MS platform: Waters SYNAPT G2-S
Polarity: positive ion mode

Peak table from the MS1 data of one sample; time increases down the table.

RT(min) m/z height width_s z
7.86 779.176 2.2e2 30 -
7.89 388.261 2.3e2 11 -
7.89 596.214 2.2e2 13 -
7.89 195.116 2.1e2 19 -
7.93 460.483 1.8e2 20 -
7.93 477.318 1.0e2 13 -
7.98 753.266 1.8e2 19 -
7.98 305.155 1.8e2 11 -
8.01 539.243 2.0e2 24 -
8.01 588.719 1.2e2 30 -
8.05 564.371 2.3e2 50 -
8.05 550.648 1.9e2 20 -
8.05 128.111 1.8e2 31 -
8.05 211.140 1.4e2 17 -
8.05 859.738 1.3e2 24 -
8.08 284.295 1.8e2 28 -
8.08 376.361 1.8e2 19 -
8.08 140.087 1.7e2 15 -
8.11 817.693 2.2e2 11 1
8.14 430.791 2.0e2 30 -
8.14 364.328 1.6e2 23 -
8.20 948.326 2.0e2 39 -
8.20 132.095 1.7e2 69 -
8.23 402.410 1.9e2 15 -
8.23 371.067 1.9e2 26 -
8.23 371.104 1.6e2 24 -
8.23 228.266 1.5e2 17 -
8.26 332.812 2.0e2 19 -
8.26 516.253 1.8e2 26 -
8.26 202.211 1.7e2 26 -
8.26 156.036 1.7e2 11 -
8.26 91.047 1.2e2 15 -
8.29 332.358 2.1e2 50 -
8.29 151.091 1.6e2 11 -
8.33 949.322 1.9e2 16 -
8.36 175.127 2.2e2 20 -
8.36 572.739 2.1e2 15 -
8.36 414.819 2.0e2 24 -
8.36 270.099 1.9e2 18 -
8.41 416.042 2.2e2 22 -
8.41 546.414 2.1e2 20 -
8.45 435.257 2.0e2 15 -
8.45 239.142 1.8e2 15 -
8.45 219.183 1.5e2 18 -
8.45 648.392 1.2e2 22 -
8.48 604.370 2.1e2 17 -
8.51 608.399 2.0e2 22 -
8.51 349.332 1.8e2 15 -
8.51 497.245 1.6e2 24 -
8.51 763.235 1.5e2 31 -
8.54 818.689 1.6e2 19 -
8.54 134.110 1.2e2 11 -
8.63 947.327 2.0e2 32 -
8.63 445.127 1.7e2 42 -
8.63 675.218 1.2e2 15 -
8.66 149.076 1.4e2 18 -
8.69 570.612 2.3e2 35 -
8.69 268.263 2.0e2 37 -
8.69 139.994 1.6e2 22 -
8.73 538.176 1.8e2 20 -
8.76 843.707 2.2e2 24 -
8.76 432.280 1.8e2 9 -
8.76 415.257 1.8e2 13 -
8.76 127.066 1.6e2 20 -
8.81 197.123 2.3e2 65 -
8.81 138.048 2.0e2 17 -
8.85 187.137 1.9e2 13 -
8.85 722.528 1.9e2 28 -
8.88 332.811 1.9e2 11 -
8.88 309.041 1.6e2 28 -
8.88 376.360 1.3e2 11 -
8.91 195.117 2.3e2 78 -
8.91 382.260 1.7e2 34 -
8.94 166.079 2.1e2 48 -
8.94 504.117 1.8e2 50 -
8.94 167.085 1.7e2 24 -
8.98 282.048 1.8e2 22 -
8.98 210.119 1.7e2 33 -
8.98 856.346 1.0e2 22 -
9.03 831.709 1.5e2 20 -
9.10 286.309 1.8e2 20 -
9.10 83.078 1.4e2 15 -
9.13 402.413 1.5e2 17 -
9.13 1133.349 1.3e2 16 -
9.16 409.190 1.9e2 15 -
9.16 214.844 1.9e2 14 -
9.16 721.530 1.8e2 28 -
9.16 177.121 1.7e2 11 -
9.16 332.309 1.5e2 41 -
9.16 950.325 1.5e2 15 -
9.21 753.260 1.5e2 22 -
9.25 546.411 2.1e2 27 -
9.25 134.110 1.1e2 20 -
9.28 219.184 1.7e2 24 -
9.28 59.053 1.7e2 20 -
9.28 381.083 1.7e2 9 -
9.28 285.333 1.6e2 15 -
9.31 1133.361 2.1e2 50 -
9.31 187.121 1.3e2 17 -
9.34 335.339 2.0e2 41 -
9.34 127.066 1.4e2 13 -
9.34 488.520 1.4e2 54 -
9.38 648.400 2.1e2 37 -
9.38 214.847 1.8e2 11 -
9.43 268.261 2.2e2 19 -
9.43 332.813 1.6e2 17 -
9.46 93.037 1.2e2 24 -
9.46 652.426 1.2e2 15 -
9.50 779.175 1.8e2 24 -
9.50 986.317 1.5e2 20 -
9.53 228.264 1.2e2 20 -
9.53 281.095 1.1e2 24 -
9.56 430.095 2.1e2 21 -
9.56 409.279 1.4e2 11 -
9.59 170.121 1.5e2 11 -
9.59 300.860 1.3e2 18 -
9.65 305.155 2.0e2 9 -
9.65 309.185 1.5e2 26 -
9.65 409.188 1.5e2 13 -
9.68 692.429 1.5e2 11 -
9.68 818.389 1.3e2 29 -
9.71 332.310 1.2e2 13 -
9.74 985.309 2.2e2 26 -
9.74 309.039 1.6e2 20 -
9.74 217.098 1.6e2 18 -
9.78 199.175 1.7e2 19 -
9.81 948.320 2.0e2 16 -
9.81 283.045 1.2e2 11 -
9.86 251.171 1.6e2 28 -
9.90 732.162 2.3e2 48 -
9.90 388.396 1.7e2 13 -
9.90 831.712 1.6e2 17 -
9.93 693.200 1.7e2 32 -
9.93 689.222 1.6e2 48 -
9.96 316.836 2.0e2 89 -
9.96 845.727 1.7e2 57 -
9.96 468.749 1.2e2 19 -
9.99 763.237 2.1e2 24 -
9.99 382.256 2.1e2 39 -
9.99 219.182 1.7e2 33 -
10.05 231.247 2.3e2 26 -
10.05 538.176 2.1e2 31 -
10.05 177.121 1.6e2 18 -
10.05 83.078 1.5e2 37 -
10.05 187.118 1.4e2 15 -
10.08 520.347 1.8e2 21 -
10.11 476.317 2.3e2 31 -
10.11 634.468 2.1e2 22 -
10.14 134.111 2.2e2 22 -
10.14 129.096 1.5e2 21 -
10.18 363.311 1.6e2 19 -
10.18 82.990 1.4e2 18 -
10.18 342.018 1.2e2 20 -
10.21 170.122 1.7e2 33 -
10.21 711.231 1.6e2 21 -
10.26 124.017 2.3e2 32 -
10.26 119.082 2.3e2 28 -
10.30 343.298 1.7e2 17 -
10.30 381.085 1.6e2 15 -
10.30 300.861 1.4e2 11 -
10.33 164.922 1.4e2 18 -
10.36 831.711 1.8e2 18 -
10.39 803.676 2.2e2 24 -
10.43 604.368 2.1e2 17 -
10.43 539.249 1.6e2 26 -
10.48 837.270 2.3e2 29 -
10.48 693.197 2.0e2 20 -
10.48 338.342 1.5e2 13 -
10.51 178.117 2.3e2 44 -
10.51 332.308 2.2e2 28 -
10.51 1059.335 2.0e2 28 -
10.51 207.027 1.6e2 24 -
10.51 560.339 1.4e2 17 -
10.51 452.776 1.1e2 33 -
10.55 856.343 1.5e2 24 -
10.55 283.046 1.3e2 9 -
10.58 357.069 2.1e2 29 -
10.58 520.346 1.9e2 18 -
10.58 634.469 1.5e2 28 -
10.61 224.125 2.1e2 11 -
10.61 538.177 1.7e2 29 -
10.61 93.037 1.5e2 18 -
10.64 305.153 1.9e2 18 -
10.64 696.464 1.3e2 22 -
10.69 268.261 2.4e2 26 -
10.69 233.070 2.2e2 18 -
10.72 286.309 2.2e2 18 -
10.72 170.123 2.1e2 52 -
10.72 128.111 1.7e2 21 -
10.76 129.095 1.9e2 18 -
10.79 231.246 2.0e2 17 -
10.79 316.283 1.5e2 16 -
10.82 139.995 1.7e2 24 -
10.87 163.093 2.3e2 20 -
10.97 696.460 1.8e2 39 -
10.97 316.839 1.3e2 22 -
10.97 147.086 1.1e2 26 -
11.04 453.216 2.3e2 83 -
11.04 332.814 2.1e2 34 -
11.04 402.412 1.9e2 35 -
11.04 233.073 1.7e2 19 -
11.04 692.427 1.7e2 26 -
11.04 119.082 1.5e2 28 -
11.04 388.394 1.5e2 18 -
11.19 59.053 1.4e2 20 -
11.22 286.308 1.8e2 17 -
11.25 166.080 1.6e2 17 -
11.25 721.532 1.5e2 22 -
11.34 836.255 2.4e2 18 -
11.34 259.280 2.1e2 35 -
11.34 1133.368 1.9e2 15 -
11.37 215.251 2.0e2 30 -
11.37 120.094 1.6e2 37 -
11.37 102.084 1.3e2 19 -
11.37 538.173 1.3e2 13 -
11.40 753.260 1.4e2 28 -
11.40 614.193 1.3e2 17 -
11.44 224.125 2.3e2 52 -
11.44 288.250 1.4e2 18 -
11.44 324.206 1.4e2 16 -
11.47 763.245 2.4e2 24 -
11.47 608.395 2.2e2 17 -
11.47 127.066 2.0e2 26 -
11.47 83.078 1.8e2 18 -
11.52 129.095 1.5e2 15 -
11.62 452.775 2.0e2 61 -
11.62 170.090 1.5e2 26 -
11.65 357.070 1.8e2 20 -
11.65 296.064 1.7e2 20 -
11.65 361.131 1.6e2 19 -
11.74 457.275 2.1e2 19 -
11.74 479.284 2.0e2 24 -
11.74 300.288 1.7e2 18 -
11.74 460.484 1.5e2 17 -
11.77 367.195 1.4e2 21 -
11.80 604.370 2.3e2 48 -
11.80 300.293 2.0e2 17 -
11.80 531.824 1.8e2 17 -
11.80 431.093 1.6e2 17 -
11.80 459.289 1.5e2 29 -
11.84 320.292 1.9e2 31 -
11.92 165.124 1.9e2 57 -
11.92 1131.348 1.8e2 41 -
11.92 332.357 1.7e2 35 -
11.92 234.828 1.3e2 11 -
11.99 721.527 1.9e2 24 -
11.99 537.178 1.8e2 17 -
11.99 324.204 1.2e2 24 -
12.02 170.123 1.5e2 28 -
12.02 333.164 1.3e2 24 -
12.05 385.212 1.3e2 18 -
12.09 911.293 2.3e2 33 -
12.09 233.074 1.7e2 13 -
12.14 288.251 2.4e2 28 -
12.14 128.111 2.0e2 18 -
12.14 231.246 1.7e2 20 -
12.17 100.105 2.2e2 34 -
12.17 710.225 1.7e2 15 -
12.17 599.275 1.1e2 20 -
12.23 305.156 2.2e2 20 -
12.23 316.836 1.8e2 33 -
12.23 332.309 1.7e2 27 -
12.23 153.107 1.3e2 20 -
12.26 202.212 1.9e2 33 -
12.26 604.369 1.9e2 22 -
12.26 696.456 1.9e2 32 -
12.30 174.891 2.4e2 116 -
12.30 251.174 1.8e2 21 -
12.30 324.250 1.7e2 18 -
12.30 170.091 1.5e2 30 -
12.35 177.107 1.6e2 11 -
12.35 91.046 1.4e2 15 -
12.38 537.176 2.3e2 54 -
12.41 710.232 1.6e2 23 -
12.44 268.262 1.8e2 38 -
12.51 364.321 1.8e2 15 -
12.51 127.065 1.7e2 13 -
12.51 516.244 1.2e2 21 -
12.56 177.121 1.4e2 16 -
12.59 546.409 1.6e2 13 -
12.62 384.266 1.6e2 16 -
12.62 459.289 1.1e2 16 -
12.65 119.082 2.2e2 75 -
12.65 911.284 2.2e2 20 -
12.65 241.231 2.2e2 22 -
12.65 233.071 2.1e2 27 -
12.65 732.160 2.0e2 27 -
12.65 324.253 2.0e2 17 -
12.68 124.080 2.3e2 22 -
12.68 357.072 2.0e2 11 -
12.68 648.400 1.5e2 49 -
12.68 473.264 1.4e2 18 -
12.72 415.258 2.1e2 32 -
12.72 550.641 1.7e2 27 -
12.77 784.514 2.2e2 29 -
12.80 437.319 2.0e2 11 -
12.80 458.356 1.3e2 13 -
12.87 415.256 1.7e2 18 -
12.87 128.110 1.2e2 13 -
12.90 388.251 2.2e2 29 -
12.95 341.020 2.3e2 18 -
12.95 1132.365 2.3e2 20 -
12.95 231.246 2.2e2 32 -
12.95 202.211 1.8e2 20 -
13.01 218.855 2.1e2 28 -
13.05 217.098 2.3e2 51 -
13.05 560.340 1.8e2 31 -
13.08 214.843 2.1e2 30 -
13.08 634.470 1.8e2 28 -
13.08 763.239 1.4e2 38 -
13.17 256.259 1.0e2 15 -
13.20 202.176 2.3e2 25 -
13.20 309.183 2.0e2 19 -
13.20 732.161 1.4e2 18 -
13.23 984.329 1.3e2 15 -
13.23 423.167 1.3e2 16 -
13.26 282.048 1.6e2 22 -
13.26 468.750 9.1e1 16 -
13.29 210.179 2.3e2 26 -
13.29 432.288 2.2e2 38 -
13.29 110.064 2.1e2 60 -
13.29 753.265 1.2e2 20 -
13.33 1132.366 2.1e2 31 -
13.33 693.201 1.9e2 23 -
13.33 167.086 1.4e2 15 -
13.38 316.837 1.8e2 20 -
13.41 288.250 2.2e2 25 -
13.41 538.176 2.2e2 64 -
13.48 503.115 2.2e2 62 -
13.48 233.070 1.7e2 32 -
13.48 367.264 1.6e2 10 -
13.48 59.053 1.3e2 31 -
13.50 100.105 2.3e2 30 -
13.50 388.397 2.2e2 39 -
13.59 273.260 1.6e2 13 -
13.65 198.870 1.6e2 16 -
13.72 459.288 1.5e2 34 -
13.75 284.292 2.3e2 16 -
13.75 124.017 1.8e2 13 -
13.75 949.317 1.8e2 21 -
13.80 224.124 2.0e2 34 -
13.80 367.196 1.9e2 11 -
13.80 415.041 1.8e2 23 -
13.80 151.090 1.7e2 38 -
13.80 436.801 1.4e2 20 -
13.83 281.097 1.7e2 14 -
13.83 134.111 1.3e2 23 -
13.86 692.429 1.7e2 28 -
13.86 127.065 1.6e2 47 -
13.92 465.783 2.2e2 19 -
13.92 604.366 2.0e2 19 -
13.92 124.080 1.8e2 60 -
13.92 283.047 1.5e2 29 -
13.95 195.117 2.3e2 27 -
13.95 608.394 2.1e2 29 -
13.95 539.246 1.2e2 23 -
14.01 197.123 2.1e2 19 -
14.04 91.047 2.0e2 17 -
14.04 241.231 1.7e2 13 -
14.07 608.403 1.6e2 19 -
14.10 429.248 2.3e2 28 -
14.10 110.064 2.1e2 45 -
14.10 652.436 1.8e2 20 -
14.10 648.406 1.4e2 20 -
14.14 214.846 2.2e2 30 -
14.17 173.123 2.0e2 11 -
14.17 652.428 1.8e2 21 -
14.22 104.100 2.3e2 30 -
14.22 120.095 2.0e2 31 -
14.22 284.293 1.8e2 13 -
14.25 237.075 2.1e2 13 -
14.25 316.282 2.0e2 13 -
14.29 947.318 1.9e2 11 -
14.29 218.855 1.7e2 35 -
14.32 215.251 1.8e2 22 -
14.32 560.340 1.6e2 22 -
14.32 842.702 1.5e2 33 -
14.32 224.125 1.5e2 20 -
14.35 151.090 2.0e2 13 -
14.41 542.577 2.3e2 26 -
14.41 917.733 2.2e2 22 -
14.41 696.461 1.7e2 17 -
14.44 648.401 2.3e2 26 -
14.44 546.410 1.4e2 24 -
14.47 870.738 2.0e2 24 -
14.47 722.532 1.8e2 11 -
14.47 266.996 1.4e2 31 -
14.50 261.128 2.3e2 15 -
14.50 775.640 1.4e2 18 -
14.54 829.696 2.0e2 24 -
14.54 140.086 1.9e2 21 -
14.57 119.083 1.6e2 18 -
14.57 171.145 1.5e2 18 -
14.62 202.212 1.8e2 19 -
14.66 320.296 1.7e2 15 -
14.72 875.760 1.8e2 16 -
14.75 614.196 1.2e2 21 -
